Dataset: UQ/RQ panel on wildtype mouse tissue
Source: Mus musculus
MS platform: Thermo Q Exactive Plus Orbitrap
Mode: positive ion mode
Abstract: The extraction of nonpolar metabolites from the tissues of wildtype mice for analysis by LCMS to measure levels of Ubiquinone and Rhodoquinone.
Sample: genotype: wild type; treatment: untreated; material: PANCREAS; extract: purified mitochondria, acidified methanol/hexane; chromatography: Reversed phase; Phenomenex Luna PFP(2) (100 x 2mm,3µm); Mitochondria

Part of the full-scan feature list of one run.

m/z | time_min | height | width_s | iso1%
855.574 | 0.48 | 2.4e4 | 6 | -
856.578 | 0.48 | 2.3e4 | 5 | -
908.623 | 0.48 | 2.3e4 | 12 | -
614.487 | 0.48 | 2.2e4 | 3 | -
799.550 | 0.48 | 2.2e4 | 5 | -
692.523 | 0.48 | 5.7e4 | 5 | 49
721.596 | 0.48 | 4.8e4 | 4 | -
922.722 | 0.48 | 4.6e4 | 3 | 50
940.772 | 0.48 | 3.1e4 | 2 | -
789.313 | 0.48 | 2.7e4 | 1 | -
894.687 | 0.48 | 2.3e4 | 2 | -
779.558 | 0.48 | 2.2e4 | 3 | -
802.641 | 0.48 | 7.8e4 | 3 | 52
620.440 | 0.48 | 5.7e4 | 3 | 33
788.920 | 0.48 | 4.8e4 | 5 | 62
745.560 | 0.48 | 4.7e4 | 5 | -
884.749 | 0.48 | 4.1e4 | 3 | -
703.572 | 0.48 | 3.9e4 | 5 | -
914.760 | 0.48 | 3.7e4 | 1 | 53
846.613 | 0.48 | 2.4e4 | 8 | -
976.771 | 0.48 | 2.3e4 | 3 | -
616.461 | 0.48 | 2.2e4 | 5 | -
805.555 | 0.48 | 4.0e4 | 3 | -
688.521 | 0.48 | 3.0e4 | 4 | -
642.511 | 0.48 | 2.3e4 | 3 | 65
708.502 | 0.48 | 4.9e4 | 6 | -
881.618 | 0.48 | 4.5e4 | 7 | -
929.602 | 0.48 | 4.1e4 | 4 | 59
609.525 | 0.48 | 3.3e4 | 4 | -
652.414 | 0.48 | 2.2e4 | 2 | -
892.650 | 0.49 | 3.1e4 | 4 | -
608.386 | 0.49 | 2.5e4 | 1 | 51
928.586 | 0.49 | 6.4e4 | 8 | -
815.540 | 0.49 | 3.7e4 | 1 | -
654.552 | 0.49 | 2.3e4 | 4 | -
879.580 | 0.49 | 2.3e4 | 1 | -
927.524 | 0.50 | 2.4e4 | 1 | -
958.528 | 0.50 | 2.4e4 | 1 | -
931.519 | 0.50 | 4.7e4 | 1 | -
903.586 | 0.50 | 4.6e4 | 4 | -
944.483 | 0.50 | 3.0e4 | 2 | 59
760.226 | 0.50 | 4.4e4 | 1 | -
890.455 | 0.50 | 4.1e4 | 3 | 63
603.202 | 0.51 | 3.2e4 | 1 | -
797.218 | 0.51 | 2.7e4 | 1 | -
720.293 | 0.51 | 6.8e4 | 1 | 31
964.637 | 0.51 | 6.1e4 | 1 | -
792.212 | 0.51 | 4.8e4 | 2 | -
987.632 | 0.51 | 2.3e4 | 1 | -
636.330 | 0.51 | 7.4e4 | 1 | 46
737.564 | 0.51 | 3.9e4 | 1 | -
745.270 | 0.51 | 2.4e4 | 1 | -
998.683 | 0.52 | 8.1e4 | 1 | 41
980.634 | 0.52 | 7.2e4 | 1 | 54
956.635 | 0.52 | 6.6e4 | 1 | -
767.226 | 0.52 | 5.9e4 | 1 | -
972.670 | 0.52 | 5.7e4 | 1 | 62
737.785 | 0.52 | 5.4e4 | 1 | 37
623.215 | 0.52 | 4.2e4 | 1 | 83
938.625 | 0.52 | 3.7e4 | 1 | -
768.256 | 0.52 | 3.7e4 | 1 | -
618.238 | 0.52 | 3.5e4 | 1 | 56
856.338 | 0.52 | 3.4e4 | 1 | 82
737.011 | 0.52 | 2.9e4 | 1 | 62
845.841 | 0.52 | 2.6e4 | 1 | -
727.287 | 0.52 | 2.2e4 | 1 | 61
781.288 | 0.52 | 6.7e4 | 1 | -
772.618 | 0.52 | 4.6e4 | 1 | -
996.672 | 0.52 | 4.3e4 | 1 | 42
823.145 | 0.52 | 4.0e4 | 1 | 37
965.639 | 0.52 | 2.8e4 | 2 | -
757.246 | 0.52 | 2.6e4 | 1 | -
782.277 | 0.52 | 2.5e4 | 1 | -
607.240 | 0.52 | 2.4e4 | 1 | -
737.067 | 0.52 | 2.4e4 | 1 | -
703.565 | 0.52 | 2.2e4 | 2 | -
761.271 | 0.52 | 5.6e4 | 1 | -
835.613 | 0.52 | 3.9e4 | 2 | -
954.609 | 0.52 | 2.7e4 | 1 | -
793.208 | 0.52 | 7.7e4 | 2 | 50
998.360 | 0.52 | 3.3e4 | 1 | 65
827.179 | 0.52 | 3.3e4 | 2 | -
753.538 | 0.52 | 2.7e4 | 1 | -
829.173 | 0.53 | 2.2e4 | 2 | -
772.603 | 0.53 | 3.4e4 | 1 | -
797.214 | 0.53 | 3.3e4 | 1 | -
813.191 | 0.53 | 3.1e4 | 1 | -
929.581 | 0.53 | 2.5e4 | 2 | -
849.158 | 0.53 | 2.4e4 | 1 | -
753.555 | 0.53 | 2.9e4 | 1 | -
815.538 | 0.53 | 2.7e4 | 1 | -
611.063 | 0.53 | 2.3e4 | 2 | -
930.620 | 0.53 | 2.2e4 | 1 | -
834.520 | 0.59 | 2.7e4 | 5 | -
814.525 | 0.59 | 7.6e4 | 3 | -
806.566 | 0.59 | 2.4e4 | 2 | -
890.623 | 0.59 | 2.4e4 | 2 | -
931.520 | 0.60 | 5.7e4 | 10 | -
929.564 | 0.60 | 2.5e4 | 1 | -
933.532 | 0.60 | 2.8e4 | 9 | -
